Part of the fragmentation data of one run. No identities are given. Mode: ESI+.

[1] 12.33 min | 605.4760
95.087/2
109.101/2
127.110/4
155.142/1
183.175/8
355.280/1
383.318/29
384.319/10
385.317/1
405.298/15
406.299/4
411.350/4
433.322/2
439.379/11
440.381/4
461.361/7
462.365/3
605.475/100

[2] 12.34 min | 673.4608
183.176/4
383.320/10
384.318/4
405.299/13
440.376/3
461.363/7
605.477/100
606.478/41
607.483/9

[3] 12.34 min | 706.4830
409.268/9
447.294/5
703.550/7
704.556/5
706.484/100

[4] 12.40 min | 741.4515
158.967/7
377.267/7
383.316/7
467.410/5
605.473/100
606.477/42

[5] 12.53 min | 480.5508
176.064/2
478.524/3
480.550/100

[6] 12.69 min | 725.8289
148.997/17
597.476/8
599.499/6
685.429/10
723.488/10
725.830/100

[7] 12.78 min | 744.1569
533.338/7
729.480/7
744.160/100

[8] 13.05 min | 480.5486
478.534/2
480.551/100

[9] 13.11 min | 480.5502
90.977/3
185.041/3
203.053/5
365.104/12
480.550/100

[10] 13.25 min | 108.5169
57.937/59
72.937/32
88.003/23
96.007/30
97.009/34
99.947/100
101.948/57
102.957/62
106.015/43

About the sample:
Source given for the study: food metagenome
Mass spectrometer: maXis
Run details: method: dilution 1x; extract: ethanol; material: banana chips
Study: GFOP - Food - Plate16 fruit/veg
Keywords: Global FoodOmics, GFOP, food, fruit, vegetable, metabolome
Repository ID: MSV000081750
